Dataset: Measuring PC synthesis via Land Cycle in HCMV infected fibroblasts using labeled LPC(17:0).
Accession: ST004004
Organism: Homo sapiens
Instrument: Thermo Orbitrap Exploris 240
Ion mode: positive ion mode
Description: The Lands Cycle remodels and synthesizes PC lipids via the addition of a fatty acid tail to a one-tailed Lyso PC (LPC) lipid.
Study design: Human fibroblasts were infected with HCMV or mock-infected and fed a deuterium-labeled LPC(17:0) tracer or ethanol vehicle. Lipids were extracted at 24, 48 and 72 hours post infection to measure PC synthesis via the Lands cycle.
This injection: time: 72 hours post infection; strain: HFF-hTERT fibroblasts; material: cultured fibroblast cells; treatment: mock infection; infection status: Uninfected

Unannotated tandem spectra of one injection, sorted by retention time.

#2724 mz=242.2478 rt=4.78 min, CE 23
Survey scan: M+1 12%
242.2477 : 100

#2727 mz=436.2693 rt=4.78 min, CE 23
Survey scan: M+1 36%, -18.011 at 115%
88.4358 : 67; 97.2225 : 78; 104.0463 : 71; 146.6721 : 80; 147.1691 : 78; 149.7529 : 71;
195.1076 : 100; 198.3172 : 70; 272.4347 : 84

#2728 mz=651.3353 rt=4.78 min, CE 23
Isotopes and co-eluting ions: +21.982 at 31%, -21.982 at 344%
70.9195 : 2; 88.9781 : 3; 107.9311 : 2; 142.0002 : 3; 153.0241 : 2; 159.9228 : 3;
184.0731 : 19; 529.3280 : 3; 629.7355 : 3; 651.3348 : 100

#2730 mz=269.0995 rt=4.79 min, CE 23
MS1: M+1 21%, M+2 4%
269.0993 : 100; 269.2476 : 1

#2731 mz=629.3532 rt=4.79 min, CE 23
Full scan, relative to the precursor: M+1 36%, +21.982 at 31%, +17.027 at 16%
89.0599 : 28; 108.1056 : 29; 178.9012 : 27; 182.1205 : 26; 184.0732 : 100; 227.7389 : 27;
313.0211 : 27; 450.9339 : 26; 474.1951 : 32; 505.8823 : 33

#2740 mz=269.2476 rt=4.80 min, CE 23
269.0993 : 100; 269.1896 : 1; 269.2471 : 1

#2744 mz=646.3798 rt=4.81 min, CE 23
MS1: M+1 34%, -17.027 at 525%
111.8485 : 17; 184.0732 : 100; 215.8102 : 18; 262.7656 : 18; 286.7204 : 20; 440.1425 : 23;
472.9873 : 18

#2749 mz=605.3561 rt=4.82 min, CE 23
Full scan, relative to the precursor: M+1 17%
104.1070 : 23; 167.9570 : 7; 168.9640 : 7; 267.1650 : 6; 320.7321 : 6; 330.1741 : 8;
349.0255 : 6; 361.7769 : 7; 364.1547 : 8; 456.2483 : 9; 478.2951 : 28; 537.3679 : 100;
541.0477 : 6

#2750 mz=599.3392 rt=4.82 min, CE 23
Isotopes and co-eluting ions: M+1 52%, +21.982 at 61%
78.0734 : 4; 94.0173 : 4; 104.1069 : 77; 184.0732 : 32; 184.1741 : 5; 206.1342 : 4;
413.0564 : 4; 439.0427 : 4; 453.6940 : 3; 468.2468 : 6; 493.2812 : 7; 494.2602 : 4;
505.0974 : 3; 553.3365 : 18; 599.3397 : 100

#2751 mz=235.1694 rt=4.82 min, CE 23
199.2083 : 1; 235.1692 : 100

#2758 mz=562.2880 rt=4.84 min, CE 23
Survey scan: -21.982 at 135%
85.8985 : 2; 136.8524 : 2; 155.1477 : 2; 167.9799 : 3; 184.0732 : 3; 312.1018 : 2;
413.1082 : 2; 562.2873 : 100

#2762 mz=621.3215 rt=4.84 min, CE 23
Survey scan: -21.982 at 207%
104.1071 : 8; 130.0176 : 4; 130.1016 : 4; 184.0733 : 14; 267.1132 : 32; 290.0078 : 7;
514.2544 : 5; 518.2211 : 100; 553.3354 : 12; 574.3116 : 6; 601.3399 : 6; 621.3237 : 51

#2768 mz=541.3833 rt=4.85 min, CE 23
95.1217 : 3; 152.1698 : 3; 164.0083 : 6; 184.0735 : 18; 271.1270 : 7; 289.1372 : 15;
417.8683 : 3; 498.2664 : 23; 541.3837 : 100

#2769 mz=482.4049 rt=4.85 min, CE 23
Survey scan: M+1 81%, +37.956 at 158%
59.9113 : 35; 104.1070 : 100; 133.0858 : 43; 160.9238 : 28; 205.0741 : 30; 283.1751 : 82;
306.7627 : 29; 338.7797 : 32

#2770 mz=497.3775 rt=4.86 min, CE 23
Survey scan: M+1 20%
133.0855 : 54; 313.0175 : 80; 327.2010 : 100; 370.9495 : 53; 375.0029 : 42; 381.0307 : 55;
438.9182 : 56; 481.3721 : 82

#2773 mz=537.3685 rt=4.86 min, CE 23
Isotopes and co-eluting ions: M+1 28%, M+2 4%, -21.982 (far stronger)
74.0890 : 5; 79.0194 : 6; 104.1069 : 76; 105.1105 : 16; 184.0732 : 7; 303.3533 : 5;
375.1071 : 5; 414.8796 : 6; 479.2987 : 22; 480.3006 : 100; 497.2641 : 13; 526.7493 : 5;
534.3549 : 5

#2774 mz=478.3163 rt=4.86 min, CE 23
51.9844 : 30; 103.8846 : 35; 138.8167 : 26; 141.8969 : 26; 146.9815 : 100; 150.1668 : 31;
251.7763 : 30; 315.9411 : 27; 332.0792 : 28; 332.3211 : 53; 406.2622 : 31

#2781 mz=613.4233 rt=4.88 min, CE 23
73.9182 : 5; 90.8794 : 5; 104.1071 : 5; 133.0863 : 4; 138.0556 : 4; 184.0733 : 100;
239.0932 : 5; 355.0692 : 5; 356.0702 : 5; 357.0684 : 14; 358.0693 : 14; 510.1940 : 4;
613.4231 : 64

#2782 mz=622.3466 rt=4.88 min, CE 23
77.9778 : 5; 104.1070 : 14; 136.0495 : 6; 145.9773 : 5; 168.0665 : 6; 184.0734 : 100;
267.1128 : 12; 437.7870 : 5; 445.9638 : 5; 478.2924 : 8; 481.5674 : 6; 518.2220 : 12;
519.2246 : 37; 537.3690 : 51

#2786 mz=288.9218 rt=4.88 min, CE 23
71.1042 : 33; 90.9767 : 72; 220.9349 : 100; 221.1023 : 33; 256.2628 : 36

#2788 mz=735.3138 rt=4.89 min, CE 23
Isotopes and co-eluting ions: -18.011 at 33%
104.1070 : 11; 158.9365 : 11; 202.0657 : 17; 221.1769 : 10; 230.9856 : 11; 241.7919 : 9;
329.7702 : 9; 525.1337 : 10; 552.6387 : 9; 553.0352 : 10; 586.2076 : 100; 594.8554 : 10;
641.6423 : 10; 661.4603 : 12

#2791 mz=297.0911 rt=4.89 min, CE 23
54.9272 : 2; 77.0582 : 2; 82.8969 : 2; 83.8970 : 2; 109.8641 : 2; 289.1538 : 2;
297.0910 : 100

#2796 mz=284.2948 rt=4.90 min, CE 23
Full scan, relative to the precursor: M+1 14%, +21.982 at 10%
202.0656 : 1; 284.2947 : 100

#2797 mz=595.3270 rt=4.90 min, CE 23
64.9735 : 4; 98.9707 : 5; 101.8522 : 5; 104.1068 : 13; 143.1670 : 6; 251.0257 : 5;
334.9977 : 5; 478.2956 : 17; 537.3683 : 100

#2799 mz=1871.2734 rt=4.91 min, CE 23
174.6031 : 100; 203.9547 : 83; 210.5523 : 76; 216.7369 : 90; 356.7698 : 88; 403.3277 : 98;
487.5976 : 91; 649.4683 : 98

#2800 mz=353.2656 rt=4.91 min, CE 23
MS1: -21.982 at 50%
125.1613 : 7; 151.0983 : 7; 353.2665 : 100

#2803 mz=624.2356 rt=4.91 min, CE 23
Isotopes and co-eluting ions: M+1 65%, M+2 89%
89.0981 : 22; 124.9453 : 24; 175.8205 : 22; 184.0735 : 100; 191.1249 : 30; 239.0942 : 28;
295.1051 : 27; 394.1814 : 24; 554.8063 : 22; 615.0281 : 22

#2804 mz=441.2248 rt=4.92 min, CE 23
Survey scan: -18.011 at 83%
56.9240 : 2; 121.0957 : 2; 238.7551 : 2; 419.8097 : 2; 441.2245 : 100

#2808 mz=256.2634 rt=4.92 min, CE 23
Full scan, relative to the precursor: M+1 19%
256.2632 : 100

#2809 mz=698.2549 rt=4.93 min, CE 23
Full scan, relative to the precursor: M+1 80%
75.0330 : 18; 104.1072 : 34; 169.9757 : 19; 184.0732 : 100; 185.9197 : 19; 221.0844 : 30;
225.0432 : 32; 239.0948 : 41; 279.9539 : 19; 295.1034 : 62; 299.0613 : 25; 369.1206 : 48;
437.0721 : 20; 456.1565 : 20; 456.2500 : 21; 562.2845 : 31; 664.4528 : 43

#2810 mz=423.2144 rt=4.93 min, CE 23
51.0239 : 3; 89.0597 : 4; 100.9051 : 3; 115.8913 : 3; 134.9302 : 3; 244.1589 : 4;
276.7333 : 4; 385.6669 : 4; 409.9192 : 3; 423.2140 : 100

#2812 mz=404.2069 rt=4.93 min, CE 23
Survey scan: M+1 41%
57.9911 : 100; 61.0047 : 83; 118.1562 : 88; 394.0957 : 92

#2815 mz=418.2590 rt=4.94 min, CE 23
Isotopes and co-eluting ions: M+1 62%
72.0998 : 91; 78.9369 : 88; 202.8704 : 93; 297.1624 : 100

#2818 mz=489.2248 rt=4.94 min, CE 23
193.1095 : 6; 218.1054 : 4; 219.1129 : 7; 245.1278 : 11; 260.1519 : 100; 371.0920 : 6;
447.1183 : 27; 448.0869 : 10; 489.2252 : 60

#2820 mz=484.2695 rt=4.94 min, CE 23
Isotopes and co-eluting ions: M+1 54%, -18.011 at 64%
51.9031 : 14; 55.0731 : 15; 57.9389 : 12; 116.9713 : 13; 172.1399 : 15; 179.8457 : 13;
229.7866 : 13; 274.0630 : 17; 302.2716 : 13; 467.3586 : 18; 484.2749 : 100

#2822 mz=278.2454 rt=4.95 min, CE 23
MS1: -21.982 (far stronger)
50.3728 : 10; 55.4881 : 10; 64.5494 : 11; 95.5624 : 10; 159.7948 : 11; 278.2454 : 100

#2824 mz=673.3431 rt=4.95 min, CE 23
81.0005 : 34; 89.0597 : 37; 104.1070 : 42; 133.0862 : 46; 147.9526 : 28; 184.0731 : 97;
289.0159 : 35; 376.2606 : 29; 378.4131 : 28; 520.8976 : 28; 605.3461 : 30; 614.2899 : 100

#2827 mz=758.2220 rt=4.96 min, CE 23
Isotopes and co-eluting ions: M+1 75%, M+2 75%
80.9479 : 6; 110.9727 : 4; 149.0448 : 11; 167.0557 : 8; 184.0735 : 4; 221.0847 : 13;
221.7824 : 4; 225.0438 : 13; 236.2666 : 4; 239.0950 : 23; 281.0507 : 42; 295.1026 : 8;
299.0617 : 100; 341.0186 : 11; 355.0695 : 47; 359.0284 : 37; 415.0363 : 40; 415.8192 : 4;
429.0880 : 62; 503.1065 : 53; 717.0794 : 5; 758.2155 : 4

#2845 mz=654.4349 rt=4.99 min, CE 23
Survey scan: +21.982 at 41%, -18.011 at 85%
72.9657 : 8; 88.9780 : 9; 89.9416 : 11; 122.8457 : 9; 184.0733 : 100; 185.0770 : 18;
187.9344 : 10; 288.9271 : 8; 358.1906 : 9; 362.2565 : 9; 586.2079 : 11; 622.4089 : 35

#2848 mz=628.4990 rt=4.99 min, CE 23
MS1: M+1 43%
89.0599 : 86; 107.9668 : 43; 133.0857 : 100; 177.1124 : 54; 184.0734 : 97; 203.0354 : 39;
415.2543 : 50; 501.2207 : 46; 562.4383 : 38; 611.4720 : 52
